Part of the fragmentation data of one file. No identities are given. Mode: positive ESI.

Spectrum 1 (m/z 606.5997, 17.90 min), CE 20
m/z=74.0598; rel_int=7 / m/z=86.0960; rel_int=3 / m/z=102.0546; rel_int=3 / m/z=120.0804; rel_int=17 / m/z=130.0495; rel_int=4 / m/z=148.0601; rel_int=28 / m/z=187.0710; rel_int=3 / m/z=221.1282; rel_int=100 / m/z=222.1318; rel_int=11 / m/z=249.1231; rel_int=31 / m/z=250.1266; rel_int=4 / m/z=295.1286; rel_int=16 / m/z=306.1446; rel_int=4 / m/z=505.2650; rel_int=7.

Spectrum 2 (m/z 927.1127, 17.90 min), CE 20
m/z=120.0811; rel_int=6 / m/z=166.0536; rel_int=67 / m/z=173.1287; rel_int=47 / m/z=201.1236; rel_int=100 / m/z=202.1273; rel_int=9 / m/z=272.1607; rel_int=48 / m/z=273.1644; rel_int=6 / m/z=276.1015; rel_int=13 / m/z=276.1345; rel_int=7 / m/z=277.0856; rel_int=19 / m/z=294.1120; rel_int=32 / m/z=441.1803; rel_int=14 / m/z=542.2282; rel_int=7 / m/z=837.0623; rel_int=6.

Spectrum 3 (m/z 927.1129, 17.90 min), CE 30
m/z=70.0656; rel_int=24 / m/z=101.0713; rel_int=15 / m/z=120.0811; rel_int=28 / m/z=166.0536; rel_int=57 / m/z=173.1288; rel_int=100 / m/z=201.1237; rel_int=95 / m/z=213.0873; rel_int=17 / m/z=233.1288; rel_int=23 / m/z=261.1237; rel_int=16 / m/z=272.1608; rel_int=16 / m/z=276.1016; rel_int=28 / m/z=277.0857; rel_int=36 / m/z=294.1121; rel_int=21 / m/z=332.1607; rel_int=14.

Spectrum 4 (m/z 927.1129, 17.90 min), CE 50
m/z=70.0656; rel_int=100 / m/z=84.0449; rel_int=38 / m/z=86.0968; rel_int=49 / m/z=101.0714; rel_int=25 / m/z=110.0717; rel_int=22 / m/z=120.0812; rel_int=53 / m/z=136.0761; rel_int=33 / m/z=166.0538; rel_int=15 / m/z=173.1288; rel_int=92 / m/z=201.1238; rel_int=20 / m/z=212.1033; rel_int=16 / m/z=213.0874; rel_int=37 / m/z=233.1288; rel_int=45 / m/z=261.1238; rel_int=19.

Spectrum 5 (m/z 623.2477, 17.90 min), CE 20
m/z=279.1109; rel_int=3 / m/z=299.1001; rel_int=8 / m/z=321.1210; rel_int=7 / m/z=322.1277; rel_int=3 / m/z=323.1003; rel_int=66 / m/z=323.1344; rel_int=15 / m/z=324.1076; rel_int=30 / m/z=325.1157; rel_int=31 / m/z=326.1198; rel_int=3 / m/z=433.1370; rel_int=7 / m/z=488.1791; rel_int=4 / m/z=578.2257; rel_int=9 / m/z=605.2356; rel_int=4 / m/z=623.2471; rel_int=100.

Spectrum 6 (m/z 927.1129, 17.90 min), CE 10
m/z=166.0535; rel_int=28 / m/z=173.1287; rel_int=9 / m/z=201.1236; rel_int=26 / m/z=272.1606; rel_int=43 / m/z=294.1119; rel_int=16 / m/z=441.1803; rel_int=7 / m/z=542.2282; rel_int=9 / m/z=836.7285; rel_int=12 / m/z=837.0619; rel_int=16 / m/z=837.3967; rel_int=11 / m/z=837.7304; rel_int=6 / m/z=860.4068; rel_int=5 / m/z=860.7399; rel_int=6 / m/z=927.1127; rel_int=100.

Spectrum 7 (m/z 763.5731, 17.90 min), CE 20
m/z=204.0839; rel_int=20 / m/z=274.0897; rel_int=72 / m/z=292.1003; rel_int=23 / m/z=672.9431; rel_int=54 / m/z=673.1435; rel_int=99 / m/z=673.3438; rel_int=100 / m/z=673.5447; rel_int=61 / m/z=673.7450; rel_int=33 / m/z=705.3542; rel_int=47 / m/z=705.5542; rel_int=94 / m/z=705.7545; rel_int=94 / m/z=705.9550; rel_int=62 / m/z=706.1555; rel_int=40 / m/z=706.3554; rel_int=16.

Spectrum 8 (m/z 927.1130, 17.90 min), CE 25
m/z=70.0656; rel_int=10 / m/z=101.0714; rel_int=10 / m/z=120.0812; rel_int=16 / m/z=166.0536; rel_int=66 / m/z=173.1288; rel_int=69 / m/z=201.1237; rel_int=100 / m/z=202.1273; rel_int=8 / m/z=233.1288; rel_int=11 / m/z=272.1608; rel_int=25 / m/z=276.1015; rel_int=22 / m/z=276.1346; rel_int=11 / m/z=277.0857; rel_int=30 / m/z=294.1121; rel_int=27 / m/z=441.1803; rel_int=11.

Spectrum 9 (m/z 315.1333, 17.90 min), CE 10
m/z=214.9173; rel_int=3 / m/z=232.8905; rel_int=2 / m/z=232.9282; rel_int=5 / m/z=250.9009; rel_int=5 / m/z=250.9392; rel_int=2 / m/z=251.8993; rel_int=1 / m/z=268.9116; rel_int=3 / m/z=273.9547; rel_int=3 / m/z=274.9504; rel_int=4 / m/z=287.8852; rel_int=3 / m/z=291.9650; rel_int=1 / m/z=292.9264; rel_int=1 / m/z=292.9608; rel_int=2 / m/z=315.1332; rel_int=100.

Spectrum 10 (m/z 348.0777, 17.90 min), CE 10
m/z=300.1105; rel_int=1 / m/z=348.0775; rel_int=100.

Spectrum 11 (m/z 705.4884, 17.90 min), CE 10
m/z=705.4877; rel_int=100.

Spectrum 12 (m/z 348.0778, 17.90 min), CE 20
m/z=89.0598; rel_int=1 / m/z=133.0860; rel_int=1 / m/z=300.1106; rel_int=26 / m/z=301.1141; rel_int=3 / m/z=348.0775; rel_int=100.

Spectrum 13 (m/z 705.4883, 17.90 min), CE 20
m/z=148.3860; rel_int=1 / m/z=184.0729; rel_int=1 / m/z=705.4877; rel_int=100.

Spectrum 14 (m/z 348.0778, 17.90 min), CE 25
m/z=89.0596; rel_int=1 / m/z=300.1106; rel_int=58 / m/z=301.1140; rel_int=7 / m/z=330.2061; rel_int=2 / m/z=348.0775; rel_int=100.

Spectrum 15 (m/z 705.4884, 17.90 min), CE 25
m/z=110.0711; rel_int=1 / m/z=184.0730; rel_int=1 / m/z=705.4879; rel_int=100.

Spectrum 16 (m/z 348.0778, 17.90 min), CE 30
m/z=89.0597; rel_int=5 / m/z=300.1105; rel_int=100 / m/z=301.1141; rel_int=12 / m/z=330.2062; rel_int=16 / m/z=348.0775; rel_int=97.

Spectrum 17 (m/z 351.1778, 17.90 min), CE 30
m/z=72.0809; rel_int=4 / m/z=89.0598; rel_int=2 / m/z=90.0911; rel_int=1 / m/z=90.9767; rel_int=4 / m/z=133.0860; rel_int=1 / m/z=205.0967; rel_int=1 / m/z=293.1357; rel_int=1 / m/z=303.1565; rel_int=2 / m/z=305.1279; rel_int=1 / m/z=307.2627; rel_int=1 / m/z=321.1671; rel_int=5 / m/z=333.1260; rel_int=1 / m/z=333.1653; rel_int=1 / m/z=351.1773; rel_int=100.

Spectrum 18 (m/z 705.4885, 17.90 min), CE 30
m/z=70.0650; rel_int=1 / m/z=80.9478; rel_int=1 / m/z=110.0711; rel_int=1 / m/z=184.0731; rel_int=2 / m/z=705.4878; rel_int=100.

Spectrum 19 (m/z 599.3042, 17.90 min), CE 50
m/z=56.9621; rel_int=17 / m/z=110.0688; rel_int=20 / m/z=118.9992; rel_int=23 / m/z=137.0097; rel_int=17 / m/z=163.0256; rel_int=86 / m/z=177.0413; rel_int=13 / m/z=181.0362; rel_int=26 / m/z=189.0414; rel_int=32 / m/z=207.0520; rel_int=100 / m/z=221.0677; rel_int=15 / m/z=233.0678; rel_int=69 / m/z=247.0837; rel_int=11 / m/z=251.0784; rel_int=54 / m/z=277.0942; rel_int=29.

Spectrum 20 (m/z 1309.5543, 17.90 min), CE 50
m/z=84.0452; rel_int=25 / m/z=86.0973; rel_int=24 / m/z=88.0401; rel_int=20 / m/z=102.0558; rel_int=25 / m/z=120.0815; rel_int=100 / m/z=127.0509; rel_int=15 / m/z=130.0505; rel_int=11 / m/z=141.0666; rel_int=17 / m/z=159.0771; rel_int=15 / m/z=169.0614; rel_int=18 / m/z=185.0565; rel_int=27 / m/z=187.0721; rel_int=26 / m/z=235.1084; rel_int=12 / m/z=242.0779; rel_int=13.

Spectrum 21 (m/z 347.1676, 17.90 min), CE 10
m/z=80.9478; rel_int=1 / m/z=278.8932; rel_int=3 / m/z=279.0520; rel_int=1 / m/z=279.9249; rel_int=1 / m/z=288.9221; rel_int=1 / m/z=300.1468; rel_int=1 / m/z=306.8913; rel_int=1 / m/z=329.2068; rel_int=2 / m/z=347.1672; rel_int=100.

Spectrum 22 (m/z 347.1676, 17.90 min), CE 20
m/z=80.9480; rel_int=9 / m/z=90.9766; rel_int=2 / m/z=278.8915; rel_int=4 / m/z=279.0517; rel_int=6 / m/z=283.8713; rel_int=2 / m/z=285.1234; rel_int=2 / m/z=288.9224; rel_int=2 / m/z=301.1183; rel_int=2 / m/z=305.1283; rel_int=4 / m/z=318.9322; rel_int=2 / m/z=319.1442; rel_int=5 / m/z=323.8234; rel_int=2 / m/z=329.2068; rel_int=4 / m/z=347.1672; rel_int=100.

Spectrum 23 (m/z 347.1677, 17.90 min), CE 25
m/z=80.9479; rel_int=12 / m/z=89.0596; rel_int=3 / m/z=90.9765; rel_int=3 / m/z=133.0856; rel_int=2 / m/z=149.0183; rel_int=2 / m/z=217.0808; rel_int=3 / m/z=278.8909; rel_int=3 / m/z=279.0516; rel_int=6 / m/z=283.8715; rel_int=2 / m/z=285.1233; rel_int=3 / m/z=305.1283; rel_int=7 / m/z=319.1442; rel_int=10 / m/z=320.1271; rel_int=3 / m/z=347.1670; rel_int=100.

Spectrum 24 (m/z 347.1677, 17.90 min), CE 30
m/z=80.9480; rel_int=27 / m/z=89.0596; rel_int=9 / m/z=90.9765; rel_int=9 / m/z=132.9869; rel_int=4 / m/z=149.0183; rel_int=7 / m/z=217.0807; rel_int=6 / m/z=279.0519; rel_int=9 / m/z=285.1235; rel_int=6 / m/z=305.1280; rel_int=19 / m/z=318.9317; rel_int=4 / m/z=319.1436; rel_int=27 / m/z=320.1278; rel_int=7 / m/z=332.1163; rel_int=4 / m/z=347.1668; rel_int=100.

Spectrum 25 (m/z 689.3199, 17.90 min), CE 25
m/z=70.0627; rel_int=23 / m/z=86.0940; rel_int=9 / m/z=110.0690; rel_int=15 / m/z=214.1532; rel_int=12 / m/z=263.1372; rel_int=100 / m/z=264.1408; rel_int=14 / m/z=457.2071; rel_int=30 / m/z=457.7077; rel_int=13 / m/z=612.7803; rel_int=12 / m/z=683.3162; rel_int=21 / m/z=683.6474; rel_int=45 / m/z=683.9808; rel_int=35 / m/z=684.3135; rel_int=13 / m/z=689.3190; rel_int=56.

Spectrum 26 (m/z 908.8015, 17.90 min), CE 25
m/z=70.0648; rel_int=51 / m/z=72.0802; rel_int=4 / m/z=86.0961; rel_int=9 / m/z=110.0709; rel_int=13 / m/z=155.0811; rel_int=20 / m/z=254.1497; rel_int=14 / m/z=263.1387; rel_int=100 / m/z=264.1423; rel_int=10 / m/z=310.1395; rel_int=4 / m/z=339.2389; rel_int=3 / m/z=400.1980; rel_int=6 / m/z=418.2077; rel_int=4 / m/z=464.2142; rel_int=7 / m/z=498.2850; rel_int=4.

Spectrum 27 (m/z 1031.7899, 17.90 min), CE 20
m/z=80.9429; rel_int=3 / m/z=504.7855; rel_int=8 / m/z=505.2875; rel_int=4 / m/z=705.8710; rel_int=2 / m/z=981.5086; rel_int=1 / m/z=981.7591; rel_int=1 / m/z=982.0108; rel_int=3 / m/z=1027.2852; rel_int=4 / m/z=1027.5371; rel_int=8 / m/z=1027.7876; rel_int=10 / m/z=1028.0371; rel_int=11 / m/z=1028.2900; rel_int=7 / m/z=1028.5371; rel_int=2 / m/z=1031.7904; rel_int=100.

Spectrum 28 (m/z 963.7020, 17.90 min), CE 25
m/z=186.0726; rel_int=53 / m/z=204.0833; rel_int=55 / m/z=274.0889; rel_int=31 / m/z=799.8940; rel_int=32 / m/z=800.1446; rel_int=32 / m/z=850.4138; rel_int=46 / m/z=850.6646; rel_int=100 / m/z=850.9147; rel_int=77 / m/z=851.1653; rel_int=56 / m/z=851.4164; rel_int=29 / m/z=890.9265; rel_int=33 / m/z=891.1775; rel_int=76 / m/z=891.4282; rel_int=66 / m/z=891.6790; rel_int=55.

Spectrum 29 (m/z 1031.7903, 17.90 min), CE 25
m/z=201.0825; rel_int=8 / m/z=504.7853; rel_int=15 / m/z=505.2867; rel_int=8 / m/z=681.3651; rel_int=8 / m/z=745.8895; rel_int=10 / m/z=981.7576; rel_int=9 / m/z=982.0131; rel_int=10 / m/z=1027.2867; rel_int=15 / m/z=1027.5382; rel_int=37 / m/z=1027.7876; rel_int=45 / m/z=1028.0372; rel_int=34 / m/z=1028.2887; rel_int=20 / m/z=1028.5389; rel_int=11 / m/z=1031.7906; rel_int=100.

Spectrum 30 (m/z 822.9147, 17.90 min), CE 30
m/z=70.0622; rel_int=69 / m/z=72.0778; rel_int=18 / m/z=86.0571; rel_int=5 / m/z=110.0684; rel_int=40 / m/z=263.1367; rel_int=100 / m/z=264.1403; rel_int=14 / m/z=310.1375; rel_int=9 / m/z=421.6990; rel_int=9 / m/z=480.2074; rel_int=10 / m/z=527.7391; rel_int=21 / m/z=528.2407; rel_int=13 / m/z=577.2736; rel_int=15 / m/z=577.7752; rel_int=10 / m/z=822.9135; rel_int=4.

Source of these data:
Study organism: Homo sapiens
Title: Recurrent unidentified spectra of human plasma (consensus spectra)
